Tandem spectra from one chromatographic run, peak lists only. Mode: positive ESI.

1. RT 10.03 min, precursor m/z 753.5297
	115.073	24
	157.121	27
	175.131	22
	749.495	22
	749.846	45
	750.176	69
	750.505	77
	750.844	100
	751.181	32
	753.524	46

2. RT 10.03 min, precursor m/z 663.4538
	251.048	22
	327.077	16
	383.142	41
	439.205	40
	495.265	59
	496.274	17
	551.328	42
	552.336	16
	607.396	28
	663.448	100

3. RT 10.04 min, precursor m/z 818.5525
	153.139	6
	685.443	7
	706.147	10
	721.154	11
	769.510	8
	769.855	9
	814.876	12
	815.576	6
	816.586	7
	818.558	100

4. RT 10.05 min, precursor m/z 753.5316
	233.174	30
	706.151	52
	735.497	28
	749.503	46
	749.845	85
	750.167	77
	750.515	100
	750.845	49
	751.173	36
	753.529	97

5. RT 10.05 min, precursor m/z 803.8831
	784.194	20
	784.870	14
	799.538	35
	799.878	22
	800.065	17
	800.217	17
	800.573	15
	800.897	11
	801.875	12
	803.879	100

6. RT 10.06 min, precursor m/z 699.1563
	81.029	60
	247.828	53
	267.176	74
	409.260	59
	438.285	100
	447.284	50
	467.306	47
	467.815	56
	496.329	82
	525.850	52

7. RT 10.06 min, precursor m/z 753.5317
	233.177	52
	331.226	25
	621.411	27
	749.501	68
	749.844	60
	750.179	62
	750.508	100
	750.840	37
	752.006	30
	753.529	41

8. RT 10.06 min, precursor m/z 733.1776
	87.040	30
	233.173	31
	247.829	35
	467.311	32
	706.815	40
	707.156	32
	730.163	37
	730.492	100
	730.831	58
	731.500	58

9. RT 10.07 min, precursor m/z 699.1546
	117.090	47
	186.122	46
	247.830	53
	267.175	59
	389.249	44
	409.268	68
	438.287	100
	447.289	48
	467.312	49
	525.350	41

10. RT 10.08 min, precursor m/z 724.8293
	663.451	17
	685.437	100
	686.440	51
	687.442	10
	706.146	10
	720.829	17
	721.160	69
	721.494	64
	721.828	33
	724.825	17

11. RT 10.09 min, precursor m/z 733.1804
	247.831	36
	431.282	48
	706.485	39
	706.823	42
	707.153	52
	730.159	100
	730.497	84
	730.817	60
	731.165	86
	731.504	53

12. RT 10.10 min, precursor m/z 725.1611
	685.436	100
	686.437	31
	706.494	18
	706.816	10
	721.160	29
	721.498	48
	721.826	40
	722.492	18
	723.502	15
	725.161	73

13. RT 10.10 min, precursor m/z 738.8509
	99.078	43
	117.093	37
	175.135	35
	389.259	33
	467.309	36
	525.864	34
	720.831	46
	735.833	100
	736.173	52
	738.856	40

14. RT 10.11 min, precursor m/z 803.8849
	117.090	6
	706.491	7
	750.161	7
	754.865	6
	755.186	8
	799.875	9
	801.601	6
	801.908	12
	802.233	15
	803.879	100

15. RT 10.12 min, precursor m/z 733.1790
	467.313	47
	525.356	53
	547.359	41
	621.422	53
	679.448	42
	730.164	88
	730.487	58
	730.831	68
	731.167	100
	731.536	47

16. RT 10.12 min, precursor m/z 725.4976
	685.436	49
	686.441	31
	687.433	7
	706.143	13
	706.484	10
	721.493	18
	721.825	17
	722.158	11
	722.498	11
	725.496	100

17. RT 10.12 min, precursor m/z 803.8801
	497.834	6
	740.502	6
	754.844	6
	755.500	6
	799.872	9
	800.209	7
	800.530	7
	801.899	8
	802.235	13
	803.879	100

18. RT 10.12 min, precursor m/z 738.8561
	117.090	73
	157.123	52
	302.213	35
	389.250	36
	735.500	60
	735.836	100
	736.175	34
	736.743	40
	737.182	49
	738.853	59

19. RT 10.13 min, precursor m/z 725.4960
	186.127	8
	302.202	7
	679.467	8
	685.437	35
	686.435	10
	706.485	11
	707.150	9
	721.490	13
	722.165	8
	725.495	100

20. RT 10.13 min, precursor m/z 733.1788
	115.073	57
	117.089	100
	157.123	54
	489.317	58
	525.351	92
	730.155	68
	730.494	54
	730.532	57
	731.158	53
	731.513	61

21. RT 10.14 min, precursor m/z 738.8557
	99.078	58
	117.091	85
	175.132	72
	438.287	56
	735.498	85
	735.829	100
	736.172	98
	736.834	56
	736.988	56
	738.854	78

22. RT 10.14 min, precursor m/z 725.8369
	108.086	9
	685.438	29
	686.439	17
	706.148	6
	706.482	11
	706.822	10
	723.163	6
	723.494	10
	723.836	9
	725.828	100

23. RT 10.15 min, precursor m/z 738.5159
	81.029	57
	281.854	38
	325.218	35
	516.337	35
	735.497	93
	735.835	77
	736.177	39
	736.497	52
	736.987	46
	738.525	100

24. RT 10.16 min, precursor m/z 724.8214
	117.091	10
	137.106	12
	685.437	31
	686.449	8
	706.480	9
	720.826	9
	721.160	29
	721.491	32
	721.828	8
	724.827	100

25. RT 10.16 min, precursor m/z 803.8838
	533.347	6
	755.174	6
	755.520	5
	799.880	5
	800.065	7
	801.254	4
	801.875	4
	801.901	5
	802.227	9
	803.879	100

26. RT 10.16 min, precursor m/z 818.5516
	563.378	4
	667.470	3
	737.503	4
	740.175	7
	792.490	5
	803.883	4
	815.921	4
	816.566	7
	816.896	13
	818.557	100

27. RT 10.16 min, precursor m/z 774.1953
	468.313	11
	754.867	12
	755.171	10
	755.525	16
	770.190	100
	770.526	74
	770.863	33
	771.510	18
	771.858	16
	774.194	74

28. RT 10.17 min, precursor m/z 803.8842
	99.078	3
	706.151	2
	740.503	3
	754.831	3
	755.530	3
	799.869	3
	801.020	2
	801.897	11
	802.228	13
	803.879	100

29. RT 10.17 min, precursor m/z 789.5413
	175.131	6
	311.204	5
	447.298	5
	460.296	6
	740.184	8
	769.521	5
	785.516	5
	785.876	6
	787.551	6
	789.541	100

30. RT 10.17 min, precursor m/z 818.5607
	99.077	7
	117.089	5
	166.126	4
	507.278	4
	563.387	7
	700.128	5
	740.501	5
	816.556	10
	816.909	13
	818.556	100

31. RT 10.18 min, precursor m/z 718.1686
	117.090	27
	380.252	29
	438.287	38
	438.789	28
	447.296	29
	496.324	47
	715.480	100
	715.821	51
	716.147	79
	716.475	24

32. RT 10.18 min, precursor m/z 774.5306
	438.288	12
	725.829	13
	754.841	12
	755.189	26
	755.522	13
	770.187	14
	770.525	50
	770.861	23
	772.867	14
	774.527	100

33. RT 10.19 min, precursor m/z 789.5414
	99.078	4
	175.129	5
	244.166	4
	447.295	4
	686.944	4
	740.511	5
	787.076	5
	787.247	5
	787.552	7
	789.539	100

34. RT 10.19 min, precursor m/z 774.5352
	117.092	8
	754.844	12
	755.511	17
	770.185	8
	770.526	21
	770.857	15
	772.521	8
	772.855	14
	772.887	12
	774.529	100

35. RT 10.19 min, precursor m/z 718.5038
	248.161	26
	273.192	32
	380.746	25
	466.291	24
	714.722	32
	714.972	26
	715.477	100
	715.815	80
	716.154	86
	716.484	27

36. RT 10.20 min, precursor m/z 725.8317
	99.079	2
	175.132	4
	496.323	2
	505.337	2
	685.433	3
	686.445	4
	723.508	6
	723.847	3
	724.180	3
	725.830	100

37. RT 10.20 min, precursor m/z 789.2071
	402.248	4
	447.290	4
	731.492	4
	740.167	4
	740.508	4
	740.839	6
	785.189	4
	786.877	5
	787.541	7
	789.207	100

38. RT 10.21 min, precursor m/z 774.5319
	467.315	5
	725.500	8
	754.844	9
	755.185	6
	755.854	6
	770.531	12
	770.867	5
	771.537	7
	772.874	16
	774.532	100

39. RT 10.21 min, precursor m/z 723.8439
	175.135	36
	233.179	36
	563.374	49
	679.454	48
	685.431	86
	720.827	90
	721.155	66
	721.491	71
	721.825	51
	723.845	100

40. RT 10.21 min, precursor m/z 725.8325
	175.133	2
	273.191	2
	563.380	2
	679.461	2
	685.432	2
	686.443	2
	723.508	3
	723.848	3
	724.176	4
	725.831	100

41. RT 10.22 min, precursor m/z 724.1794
	81.028	52
	115.074	51
	117.088	73
	389.257	50
	685.437	100
	720.825	89
	721.159	87
	721.492	100
	721.821	79
	722.174	57

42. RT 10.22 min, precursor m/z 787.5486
	740.175	31
	783.816	23
	783.864	72
	784.073	45
	784.196	100
	784.535	99
	784.863	47
	785.527	43
	786.042	26
	787.559	43

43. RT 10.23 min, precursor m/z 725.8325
	157.119	2
	186.127	1
	247.827	2
	325.221	2
	685.437	2
	686.437	2
	723.513	1
	723.839	3
	724.176	4
	725.831	100

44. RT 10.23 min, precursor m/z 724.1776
	101.093	62
	117.089	77
	233.178	47
	380.242	42
	389.247	44
	447.291	85
	505.330	47
	685.441	65
	720.818	66
	721.489	100

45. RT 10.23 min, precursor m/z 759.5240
	740.170	17
	740.512	26
	740.840	17
	755.519	86
	755.854	100
	756.044	16
	756.183	52
	756.528	30
	757.861	18
	759.520	84

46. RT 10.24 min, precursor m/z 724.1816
	117.091	95
	233.176	54
	438.287	63
	496.830	59
	525.341	56
	685.439	89
	720.485	59
	721.154	65
	721.493	73
	724.178	100

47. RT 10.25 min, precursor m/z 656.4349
	187.115	12
	308.204	13
	355.164	12
	413.283	12
	430.930	16
	501.340	12
	648.067	12
	653.477	14
	654.133	13
	656.436	100

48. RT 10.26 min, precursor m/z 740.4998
	99.078	1
	101.095	1
	383.256	1
	505.333	1
	725.484	1
	736.487	1
	737.512	2
	738.516	4
	738.850	6
	740.507	100

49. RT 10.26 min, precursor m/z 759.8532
	518.330	10
	727.966	8
	740.174	16
	740.505	33
	740.844	19
	755.851	22
	756.193	17
	757.528	16
	757.880	11
	759.857	100

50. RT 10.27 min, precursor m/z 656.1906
	116.082	13
	121.061	16
	195.807	11
	233.805	11
	408.752	12
	412.260	12
	626.431	17
	652.788	16
	652.932	19
	656.191	100

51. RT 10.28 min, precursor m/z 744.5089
	725.499	6
	725.834	7
	726.161	8
	740.171	4
	740.506	60
	740.840	100
	741.175	72
	741.515	26
	741.841	9
	744.509	7

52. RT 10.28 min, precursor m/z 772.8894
	175.134	20
	233.175	23
	380.241	21
	768.846	24
	769.186	38
	769.521	100
	769.864	41
	770.197	24
	770.540	20
	770.855	41

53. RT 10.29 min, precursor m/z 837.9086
	173.083	19
	783.875	14
	788.857	16
	789.216	27
	789.543	24
	834.078	22
	834.244	19
	834.607	23
	836.260	25
	837.899	100

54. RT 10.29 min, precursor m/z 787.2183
	783.539	84
	783.569	100
	783.860	59
	784.076	76
	784.196	72
	784.549	71
	784.868	38
	785.069	56
	785.191	32
	785.545	31

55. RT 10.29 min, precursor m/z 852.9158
	157.124	14
	519.852	14
	725.822	12
	774.834	13
	803.553	23
	850.616	15
	850.920	20
	851.101	17
	851.302	14
	852.917	100

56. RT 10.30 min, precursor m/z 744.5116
	725.497	15
	725.835	15
	726.501	8
	740.161	5
	740.508	76
	740.840	100
	741.176	64
	741.510	28
	741.852	10
	744.511	17

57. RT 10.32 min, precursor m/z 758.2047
	740.165	22
	740.507	35
	754.546	24
	754.850	59
	755.188	100
	755.513	57
	755.850	46
	756.044	23
	756.505	21
	758.201	26

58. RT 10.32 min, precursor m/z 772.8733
	301.200	41
	438.286	42
	725.825	52
	769.197	38
	769.524	86
	769.572	66
	769.863	100
	770.191	36
	770.859	38
	772.879	42

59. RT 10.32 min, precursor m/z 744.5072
	725.490	17
	725.829	23
	726.161	11
	740.509	57
	740.840	100
	741.175	78
	741.511	30
	741.848	7
	742.857	6
	744.507	24

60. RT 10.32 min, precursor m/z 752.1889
	117.090	44
	505.336	16
	561.361	16
	725.841	44
	726.165	100
	749.838	64
	750.026	19
	750.173	38
	750.309	16
	750.507	28

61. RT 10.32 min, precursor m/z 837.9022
	476.322	7
	584.375	6
	725.490	9
	833.894	7
	834.590	8
	835.089	7
	835.586	7
	836.107	8
	836.251	18
	837.904	100

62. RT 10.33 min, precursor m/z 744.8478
	725.498	37
	725.831	33
	726.159	27
	726.498	14
	740.506	12
	740.841	100
	741.174	92
	741.513	43
	741.846	14
	744.838	57

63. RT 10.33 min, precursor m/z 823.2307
	523.386	7
	611.535	8
	774.199	12
	803.544	8
	803.907	7
	819.230	15
	819.559	27
	820.571	11
	821.558	13
	823.223	100

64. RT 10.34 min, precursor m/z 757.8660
	525.344	25
	725.833	30
	754.504	33
	754.854	49
	755.048	26
	755.177	36
	755.524	100
	756.045	28
	756.177	27
	757.874	27

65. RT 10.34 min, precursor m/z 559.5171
	123.042	4
	249.146	3
	319.192	2
	335.196	3
	342.782	3
	393.220	4
	448.301	3
	463.016	2
	499.185	2
	559.520	100

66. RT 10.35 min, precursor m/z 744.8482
	175.132	11
	337.245	10
	725.495	32
	725.831	34
	726.165	50
	728.504	9
	740.840	55
	741.172	74
	741.517	28
	744.846	100

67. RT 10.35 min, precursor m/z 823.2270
	99.079	5
	115.075	6
	725.834	9
	799.008	6
	819.242	7
	819.523	10
	819.575	12
	820.535	6
	821.577	8
	823.228	100

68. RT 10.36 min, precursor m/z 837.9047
	173.078	16
	255.115	8
	393.274	8
	784.911	8
	788.875	10
	817.568	8
	833.541	9
	834.517	8
	834.552	9
	837.907	100

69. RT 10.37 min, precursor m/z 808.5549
	788.866	15
	789.553	12
	804.225	22
	804.551	31
	804.883	17
	805.579	40
	805.892	13
	806.074	30
	806.578	37
	808.559	100

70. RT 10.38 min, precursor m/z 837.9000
	173.077	12
	525.351	9
	725.834	14
	774.548	9
	835.581	20
	835.865	10
	835.925	13
	836.087	11
	836.261	11
	837.904	100

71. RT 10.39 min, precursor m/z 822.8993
	563.384	7
	774.167	10
	774.524	7
	793.523	6
	803.876	6
	818.555	7
	819.561	12
	819.597	14
	821.247	11
	822.893	100

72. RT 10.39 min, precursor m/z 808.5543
	759.515	17
	759.856	11
	804.205	11
	804.542	14
	804.887	15
	805.080	10
	805.592	35
	806.090	29
	806.572	42
	808.550	100

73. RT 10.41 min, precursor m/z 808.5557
	759.528	10
	759.843	13
	789.206	12
	804.219	10
	804.544	22
	805.584	38
	806.078	36
	806.584	23
	806.867	12
	808.549	100

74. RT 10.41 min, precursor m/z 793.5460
	774.189	12
	774.534	32
	774.858	16
	789.211	19
	789.538	100
	789.879	55
	790.205	37
	790.796	12
	791.548	15
	793.543	63

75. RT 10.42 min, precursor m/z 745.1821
	447.294	7
	563.377	5
	725.499	14
	725.827	16
	726.162	8
	741.507	9
	742.519	7
	742.853	9
	743.525	16
	745.181	100

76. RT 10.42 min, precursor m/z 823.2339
	293.871	5
	448.297	5
	736.512	6
	774.193	7
	774.516	6
	819.591	6
	820.548	6
	820.904	9
	821.252	10
	823.228	100

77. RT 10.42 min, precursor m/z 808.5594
	759.855	7
	774.531	8
	789.217	10
	794.214	9
	805.580	23
	806.082	10
	806.115	10
	806.568	30
	806.901	11
	808.559	100

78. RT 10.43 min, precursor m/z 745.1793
	175.134	6
	206.139	4
	286.860	5
	305.868	5
	447.294	4
	725.495	11
	742.867	6
	743.178	4
	743.519	7
	745.177	100

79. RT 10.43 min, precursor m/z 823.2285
	90.976	5
	175.132	4
	768.840	4
	774.194	8
	774.865	4
	819.865	5
	820.576	6
	821.239	6
	821.574	11
	823.228	100

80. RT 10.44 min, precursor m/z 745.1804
	175.132	5
	233.172	3
	725.495	4
	725.833	3
	726.165	3
	738.494	3
	742.518	4
	743.183	6
	743.524	5
	745.178	100

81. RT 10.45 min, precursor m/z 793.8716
	302.206	13
	745.184	14
	774.195	26
	774.509	19
	789.528	19
	789.883	24
	790.043	16
	790.223	25
	791.215	17
	793.879	100

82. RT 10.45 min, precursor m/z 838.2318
	175.135	7
	503.336	7
	835.239	7
	835.428	6
	835.586	13
	835.902	7
	836.097	9
	836.271	11
	836.585	21
	838.240	100

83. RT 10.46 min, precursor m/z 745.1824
	99.080	4
	215.146	4
	409.266	4
	703.738	3
	725.511	4
	725.830	4
	742.509	3
	743.188	4
	743.534	7
	745.178	100

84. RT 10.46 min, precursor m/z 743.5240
	621.424	20
	680.480	20
	725.498	23
	737.502	26
	740.172	100
	740.492	67
	740.845	55
	741.180	30
	741.504	27
	743.522	22

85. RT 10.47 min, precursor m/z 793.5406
	774.180	13
	774.530	27
	789.535	48
	789.874	29
	790.059	19
	790.214	25
	790.555	14
	791.548	20
	791.879	17
	793.537	100

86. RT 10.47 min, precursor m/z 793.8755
	438.290	7
	774.544	9
	774.871	9
	789.873	10
	790.040	9
	790.553	9
	791.086	9
	791.901	12
	792.217	8
	793.875	100

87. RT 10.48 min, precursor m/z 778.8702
	759.514	17
	759.856	17
	760.511	10
	774.526	34
	774.869	94
	775.195	100
	775.543	27
	775.872	21
	776.053	21
	778.869	27

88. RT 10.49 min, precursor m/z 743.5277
	117.090	23
	248.163	44
	445.272	23
	545.374	41
	737.500	34
	739.979	33
	740.168	100
	740.505	81
	740.738	25
	740.836	73

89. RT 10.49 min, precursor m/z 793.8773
	359.231	8
	387.236	9
	489.315	8
	547.378	8
	774.191	10
	789.891	11
	790.593	12
	791.555	11
	792.221	16
	793.877	100

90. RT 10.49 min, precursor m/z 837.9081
	173.080	5
	583.898	6
	759.854	6
	774.518	5
	778.865	11
	827.647	5
	835.596	10
	836.102	16
	836.251	14
	837.905	100

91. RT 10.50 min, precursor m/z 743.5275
	99.078	52
	383.262	37
	583.396	40
	679.463	48
	740.168	77
	740.239	56
	740.500	100
	740.851	71
	741.005	38
	743.527	95

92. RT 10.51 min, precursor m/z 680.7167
	87.043	44
	373.306	31
	409.246	51
	616.961	34
	660.057	51
	663.450	45
	676.801	48
	677.468	100
	678.051	33
	678.468	54
